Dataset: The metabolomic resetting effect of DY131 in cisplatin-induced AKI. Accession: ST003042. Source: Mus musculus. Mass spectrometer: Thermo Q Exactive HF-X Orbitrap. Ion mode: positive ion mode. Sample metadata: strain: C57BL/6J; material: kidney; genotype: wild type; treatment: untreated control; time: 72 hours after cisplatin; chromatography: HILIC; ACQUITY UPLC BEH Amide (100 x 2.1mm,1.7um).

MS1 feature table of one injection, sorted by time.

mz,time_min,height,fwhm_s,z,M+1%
201.0,3.31,1.4e5,14,-,-
288.3,3.31,1.4e5,17,-,-
721.5,3.31,1.3e5,5,-,-
183.1,3.31,1.0e5,11,-,-
120.1,3.31,1.0e5,12,-,-
195.0,3.31,8.9e4,20,-,-
81.0,3.31,8.6e4,10,-,-
353.1,3.31,8.0e4,14,-,-
173.1,3.31,5.4e4,15,-,-
723.5,3.33,2.2e5,7,-,-
722.0,3.33,1.1e5,4,-,-
90.1,3.33,9.8e4,19,-,-
723.0,3.33,9.1e4,5,-,-
180.1,3.33,8.3e4,18,-,-
127.1,3.33,7.7e4,27,-,-
155.1,3.33,5.3e4,14,-,-
220.0,3.34,3.5e5,9,-,-
470.3,3.34,3.0e5,4,-,-
167.0,3.34,2.6e5,11,-,-
338.1,3.34,2.4e5,6,-,-
174.1,3.34,1.7e5,7,-,-
187.1,3.34,6.0e4,8,-,-
236.1,3.34,4.9e4,10,-,-
243.1,3.34,4.7e4,13,-,-
158.1,3.36,3.4e5,5,-,-
95.1,3.36,8.2e4,25,-,-
204.1,3.36,6.3e4,14,-,-
225.0,3.37,9.0e4,18,-,-
315.2,3.39,2.8e5,5,1,18
835.7,3.39,1.4e5,5,-,-
140.1,3.39,1.4e5,15,-,-
194.2,3.39,1.1e5,13,-,-
118.1,3.39,9.2e4,16,-,-
237.2,3.39,7.1e4,13,-,-
834.6,3.39,6.8e4,13,-,-
212.1,3.39,6.2e4,15,-,-
199.0,3.40,3.1e5,18,-,-
83.1,3.40,2.6e5,5,-,-
580.4,3.40,1.1e5,5,-,-
324.1,3.40,6.5e4,6,-,-
162.1,3.42,3.2e5,6,-,-
211.1,3.42,2.0e5,15,-,-
464.4,3.42,1.8e5,3,-,-
186.0,3.42,9.9e4,5,-,-
282.1,3.42,8.5e4,4,-,-
339.1,3.42,7.7e4,10,-,-
310.2,3.42,6.8e4,19,-,-
214.1,3.43,2.2e5,9,-,-
450.8,3.43,1.1e5,5,-,-
228.2,3.43,7.2e4,7,-,-
131.1,3.43,6.9e4,11,-,-
149.1,3.43,5.1e4,16,-,-
328.2,3.45,1.0e5,16,-,-
717.6,3.46,3.3e5,5,1,43
436.4,3.46,3.1e5,4,-,-
382.3,3.46,2.1e5,4,-,-
715.6,3.46,1.6e5,5,-,-
271.1,3.46,9.0e4,5,-,-
116.1,3.46,6.9e4,6,-,-
741.5,3.48,3.0e5,6,1,55
140.0,3.48,3.0e5,24,-,-
722.5,3.48,2.9e5,5,-,-
723.0,3.48,2.5e5,5,-,-
434.3,3.48,2.4e5,4,-,-
390.8,3.48,2.3e5,5,-,-
392.3,3.48,2.3e5,5,-,-
412.3,3.48,2.1e5,3,-,-
245.2,3.48,1.9e5,5,-,-
722.0,3.48,1.7e5,5,-,-
714.6,3.48,1.2e5,5,-,-
383.8,3.48,1.2e5,4,-,-
721.5,3.49,2.8e5,5,-,-
86.1,3.49,2.8e5,34,-,-
122.5,3.49,1.5e5,26,-,-
739.5,3.49,1.3e5,5,-,-
265.1,3.49,7.3e4,8,-,-
862.6,3.51,2.1e5,4,-,-
263.1,3.51,5.5e4,11,-,-
144.0,3.52,3.4e5,4,-,-
408.3,3.52,3.0e5,4,-,-
126.1,3.54,1.2e5,5,-,-
831.7,3.54,7.9e4,4,-,-
194.2,3.54,7.5e4,8,-,-
608.5,3.55,2.4e5,5,-,-
344.3,3.55,2.3e5,4,-,-
606.4,3.55,1.2e5,5,-,-
337.1,3.55,7.5e4,7,-,-
609.5,3.57,2.4e5,3,-,-
267.1,3.57,1.2e5,5,-,-
366.3,3.57,5.3e4,4,-,-
315.1,3.60,3.1e5,7,-,-
885.5,3.60,1.5e5,4,-,-
859.5,3.61,3.2e5,4,-,-
333.1,3.61,1.6e5,12,-,-
834.5,3.63,2.6e5,7,-,-
91.1,3.63,7.2e4,4,-,-
462.3,3.64,1.9e5,4,-,-
231.2,3.66,2.3e5,5,-,-
199.1,3.67,8.5e4,4,-,-
316.1,3.67,8.4e4,7,-,-
264.1,3.67,7.4e4,5,-,-
337.3,3.69,2.2e5,5,-,-
236.1,3.69,6.7e4,16,-,-
577.5,3.70,1.9e5,6,-,-
171.1,3.72,1.8e5,36,-,-
604.5,3.72,1.8e5,6,1,56
594.3,3.73,2.0e5,4,-,-
760.5,3.73,2.0e5,5,1,49
551.5,3.73,1.0e5,4,-,-
762.5,3.75,1.7e5,6,-,-
90.1,3.75,7.3e4,15,-,-
506.4,3.76,3.2e5,3,-,-
339.3,3.78,2.5e5,4,-,-
254.1,3.79,7.3e4,5,-,-
163.1,3.79,6.7e4,8,-,-
284.0,3.79,6.5e4,6,-,-
237.2,3.79,5.6e4,10,1,27
734.6,3.79,4.9e4,5,-,-
209.1,3.79,3.7e4,6,-,-
285.1,3.79,3.0e4,5,-,-
412.3,3.81,2.5e5,4,-,-
758.6,3.81,8.2e4,6,-,-
211.1,3.81,6.9e4,10,-,-
228.1,3.81,6.0e4,9,-,-
295.2,3.81,6.0e4,4,-,-
205.1,3.81,4.2e4,7,-,-
201.0,3.81,4.1e4,8,-,-
227.2,3.81,3.3e4,9,-,-
151.1,3.81,3.2e4,7,-,-
768.6,3.81,2.9e4,6,-,-
222.2,3.81,2.4e4,7,-,-
313.3,3.82,3.4e5,5,1,21
223.1,3.82,1.3e5,10,-,-
113.1,3.82,1.2e5,10,-,-
272.1,3.82,6.5e4,6,-,-
300.2,3.82,6.3e4,4,-,-
834.5,3.82,3.4e4,6,-,-
267.1,3.84,2.4e5,5,-,-
452.3,3.84,2.4e5,4,-,-
135.6,3.84,8.0e4,9,-,-
193.1,3.84,5.8e4,9,-,-
185.0,3.84,5.5e4,9,-,-
74.1,3.84,3.4e4,7,-,-
85.1,3.84,3.3e4,8,-,-
120.1,3.85,3.1e5,6,-,-
169.1,3.85,2.4e5,62,-,-
87.1,3.85,2.3e5,15,-,-
177.1,3.85,1.2e5,11,-,-
386.3,3.85,9.5e4,4,-,-
225.0,3.85,6.2e4,7,-,-
105.0,3.85,2.8e4,6,-,-
172.1,3.85,2.5e4,7,-,-
288.2,3.87,2.9e5,4,-,-
440.3,3.87,2.5e5,4,-,-
388.3,3.87,2.0e5,5,-,-
310.2,3.87,1.2e5,5,-,-
217.2,3.87,7.7e4,7,-,-
248.2,3.87,6.0e4,4,-,-
195.0,3.87,3.8e4,8,-,-
215.1,3.87,3.4e4,8,-,-
234.2,3.87,2.8e4,5,-,-
175.1,3.89,2.3e5,4,-,-
384.3,3.89,1.3e5,4,-,-
140.0,3.89,1.2e5,6,-,-
174.1,3.89,7.5e4,3,-,-
134.0,3.89,6.6e4,7,-,-
95.1,3.89,6.3e4,9,-,-
115.1,3.89,5.8e4,10,-,-
252.2,3.89,4.3e4,7,-,-
154.0,3.89,4.0e4,7,-,-
116.1,3.90,3.0e5,5,1,10
99.0,3.90,1.7e5,12,-,-
200.1,3.90,4.0e4,8,-,-
575.1,3.92,1.4e5,10,-,-
309.0,3.92,1.2e5,12,-,-
166.1,3.93,2.8e5,20,-,-
170.1,3.93,2.0e5,6,-,-
194.2,3.93,7.8e4,57,-,-
94.0,3.95,2.1e5,5,-,-
408.1,3.95,1.4e5,7,-,-
183.1,3.95,1.1e5,17,-,-
212.1,3.95,8.4e4,14,-,-
377.1,3.96,2.3e5,5,-,-
160.1,3.96,1.9e5,5,-,-
379.1,3.96,1.9e5,6,-,-
422.1,3.96,1.8e5,5,-,-
792.6,3.96,1.5e5,14,1,71
783.6,3.96,1.0e5,15,-,-
207.1,3.96,8.0e4,7,-,-
690.7,3.98,1.0e5,5,-,-
80.0,3.98,6.5e4,21,-,-
93.2,3.98,5.9e4,7,-,-
130.1,3.99,3.1e5,9,-,-
199.1,3.99,2.1e5,7,-,-
87.1,3.99,2.1e5,5,-,-
86.1,3.99,1.8e5,18,-,-
214.1,4.01,2.7e5,29,-,-
211.0,4.01,1.1e5,7,-,-
267.1,4.01,7.4e4,5,-,-
213.1,4.01,7.2e4,6,-,-
332.2,4.01,5.3e4,5,-,-
74.1,4.01,4.1e4,7,-,-
806.6,4.02,2.5e5,13,1,44
292.1,4.02,1.6e5,6,-,-
252.1,4.02,1.0e5,6,-,-
195.1,4.02,6.0e4,8,-,-
216.1,4.02,5.0e4,7,-,-
83.1,4.05,2.1e5,65,-,-
162.1,4.05,5.6e4,12,-,-
101.1,4.07,2.2e5,58,-,-
177.1,4.07,1.0e5,12,-,-
140.1,4.07,9.3e4,20,-,-
276.1,4.07,6.5e4,9,-,-
164.1,4.08,3.3e4,42,-,-
277.1,4.08,2.1e4,6,-,-
126.1,4.10,2.1e5,25,-,-
107.0,4.10,5.3e4,26,-,-
135.6,4.11,5.5e4,13,-,-
106.1,4.11,2.7e4,19,-,-
239.0,4.11,2.7e4,21,-,-
402.1,4.11,2.0e4,5,-,-
200.1,4.14,3.2e5,7,-,-
261.1,4.14,1.7e5,7,1,16
198.1,4.14,9.1e4,5,-,-
272.1,4.14,5.1e4,31,-,-
95.1,4.14,5.0e4,46,-,-
142.1,4.16,3.1e5,27,-,-
160.1,4.16,1.3e5,8,-,-
191.0,4.16,1.2e5,6,-,-
252.2,4.16,5.8e4,12,-,-
133.1,4.16,3.8e4,14,-,-
221.1,4.17,7.6e4,17,-,-
209.1,4.17,2.6e4,8,-,-
309.2,4.17,2.2e4,6,-,-
190.0,4.19,3.5e5,5,-,-
131.1,4.19,1.3e5,5,-,-
287.1,4.19,1.0e5,5,-,-
202.1,4.19,8.5e4,5,-,-
135.0,4.19,3.7e4,12,-,-
806.6,4.21,8.9e4,3,-,-
215.1,4.21,4.3e4,5,-,-
234.1,4.21,2.9e4,24,-,-
242.1,4.21,2.8e4,21,-,-
627.5,4.21,2.3e4,6,-,-
193.1,4.22,7.5e4,23,-,-
925.5,4.22,4.1e4,6,-,-
337.1,4.22,1.4e4,7,-,-
148.0,4.24,6.2e4,13,-,-
328.2,4.24,3.4e4,20,-,-
309.2,4.24,3.3e4,10,-,-
271.1,4.25,2.0e5,14,-,-
203.1,4.25,8.6e4,7,-,-
162.1,4.25,7.1e4,6,-,-
157.1,4.25,5.1e4,24,-,-
180.1,4.27,6.7e4,18,-,-
263.1,4.28,1.1e5,8,-,-
198.0,4.28,2.6e4,18,-,-
323.1,4.28,2.2e4,9,-,-
253.1,4.30,8.3e4,5,-,-
143.1,4.30,7.7e4,21,-,-
233.1,4.30,7.1e4,5,-,-
265.1,4.30,4.7e4,25,-,-
105.1,4.30,2.8e4,34,-,-
159.0,4.31,2.1e5,22,-,-
230.1,4.31,5.5e4,6,-,-
185.0,4.31,4.8e4,25,-,-
536.2,4.31,3.0e4,20,-,-
308.1,4.31,1.9e4,7,-,-
150.1,4.33,2.7e5,4,-,-
184.1,4.33,1.9e5,9,-,-
175.0,4.33,1.0e5,16,-,-
139.0,4.33,8.9e4,22,-,-
162.1,4.33,8.4e4,8,-,-
570.3,4.34,2.7e5,4,1,36
256.1,4.34,1.5e5,12,-,-
259.1,4.34,9.6e4,6,-,-
109.1,4.34,4.0e4,43,-,-
161.1,4.34,3.6e4,39,-,-
197.1,4.34,3.6e4,7,-,-
189.1,4.34,1.7e4,11,-,-
113.1,4.36,2.9e5,27,-,-
355.1,4.36,2.0e5,5,-,-
211.1,4.36,5.7e4,24,-,-
85.1,4.38,1.0e5,8,-,-
174.1,4.38,9.5e4,3,-,-
228.2,4.38,3.8e4,17,-,-
236.1,4.38,3.7e4,12,-,-
645.3,4.39,1.1e5,4,-,-
303.1,4.39,9.0e4,7,1,19
281.1,4.39,7.0e4,25,-,-
662.3,4.39,5.3e4,5,-,-
202.1,4.41,2.7e5,20,-,-
603.3,4.41,1.5e5,4,-,-
638.3,4.41,1.1e5,4,-,-
258.1,4.41,7.7e4,7,-,-
193.1,4.41,7.0e4,4,-,-
299.1,4.41,5.3e4,29,-,-
522.3,4.41,5.1e4,5,-,-
198.1,4.41,3.6e4,19,-,-
188.1,4.41,3.3e4,7,-,-
335.2,4.41,3.2e4,11,-,-
239.1,4.41,2.1e4,21,-,-
86.1,4.42,2.0e5,9,-,-
117.1,4.42,9.8e4,12,-,-
313.2,4.42,6.7e4,15,-,-
91.1,4.42,3.1e4,6,-,-
275.1,4.42,1.4e4,7,-,-
196.0,4.44,2.5e5,34,-,-
88.1,4.44,2.4e5,7,-,-
151.1,4.44,9.8e4,10,-,-
162.1,4.44,6.5e4,6,-,-
279.2,4.44,6.1e4,12,-,-
278.1,4.44,4.6e4,10,-,-
254.1,4.44,1.3e4,5,-,-
85.1,4.45,2.9e5,12,-,-
250.2,4.45,6.5e4,13,-,-
240.1,4.45,3.1e4,22,-,-
294.1,4.45,3.0e4,6,-,-
262.1,4.45,2.9e4,7,-,-
343.1,4.45,2.1e4,7,-,-
337.2,4.45,1.7e4,9,-,-
337.3,4.47,1.3e5,5,1,21
173.1,4.47,5.4e4,7,-,-
255.2,4.47,5.4e4,11,-,-
234.1,4.47,4.0e4,13,-,-
135.6,4.47,3.7e4,7,-,-
234.2,4.48,2.3e4,9,-,-
431.1,4.48,2.1e4,7,-,-
329.1,4.48,1.4e4,8,-,-
266.1,4.50,2.9e5,5,1,14
110.1,4.50,1.3e5,26,-,-
190.1,4.50,1.3e5,5,-,-
94.1,4.52,1.8e5,5,-,-
280.1,4.52,9.4e4,7,-,-
541.3,4.52,7.3e4,4,-,-
242.1,4.52,1.4e4,5,-,-
498.3,4.53,2.4e5,4,1,25
236.1,4.53,3.9e4,7,-,-
260.2,4.53,2.4e4,4,-,-
129.1,4.55,2.9e5,22,-,-
623.3,4.55,9.5e4,4,-,-
237.2,4.55,6.4e4,37,-,-
189.1,4.55,4.5e4,3,-,-
393.2,4.55,2.2e4,6,-,-
339.3,4.56,3.9e4,5,-,-
209.2,4.56,3.6e4,10,-,-
331.1,4.58,2.2e4,15,-,-
310.2,4.59,1.9e5,5,1,15
302.2,4.59,1.7e5,7,-,-
204.1,4.59,7.7e4,10,-,-
82.1,4.59,6.1e4,30,-,-
300.2,4.59,4.3e4,5,-,-
239.1,4.59,2.3e4,11,-,-
260.1,4.59,2.1e4,16,-,-
140.0,4.61,1.6e5,16,-,-
313.3,4.61,1.2e5,4,-,-
238.1,4.61,6.1e4,7,-,-
574.3,4.61,3.3e4,3,-,-
224.1,4.63,2.1e5,9,-,-
241.0,4.63,4.9e4,16,-,-
236.1,4.63,4.1e4,4,-,-
328.2,4.63,2.6e4,10,-,-
282.1,4.63,1.7e4,7,-,-
231.1,4.64,2.8e5,7,-,-
225.0,4.64,6.3e4,16,-,-
201.0,4.64,4.8e4,15,-,-
191.1,4.64,4.4e4,6,-,-
339.0,4.64,4.0e4,11,-,-
156.1,4.66,2.3e5,43,-,-
172.1,4.66,1.2e5,10,-,-
77.0,4.66,9.1e4,5,-,-
98.1,4.66,7.8e4,44,-,-
154.0,4.66,6.9e4,15,-,-
559.3,4.66,4.5e4,4,-,-
210.1,4.66,4.0e4,14,-,-
256.1,4.67,2.1e5,5,1,23
96.0,4.67,1.5e5,23,-,-
203.1,4.67,5.2e4,5,-,-
183.1,4.67,5.0e4,14,-,-
318.1,4.67,2.6e4,13,-,-
197.1,4.67,2.4e4,14,-,-
283.1,4.70,9.0e4,7,-,-
200.0,4.70,3.5e4,16,-,-
264.1,4.72,7.7e4,6,-,-
185.1,4.72,6.6e4,24,-,-
178.1,4.72,6.4e4,18,-,-
198.1,4.72,3.5e4,9,-,-
536.2,4.72,2.1e4,11,-,-
131.1,4.74,1.8e5,7,-,-
107.0,4.74,1.7e5,6,-,-
171.1,4.74,1.6e5,66,-,-
149.1,4.74,1.4e5,6,-,-
251.1,4.74,1.2e5,6,-,-
91.0,4.74,1.1e5,6,-,-
399.1,4.74,8.5e4,5,-,-
295.1,4.74,8.4e4,6,-,-
161.1,4.74,5.2e4,6,-,-
358.1,4.74,3.8e4,5,-,-
248.1,4.74,3.2e4,7,-,-
155.0,4.75,3.4e5,4,-,-
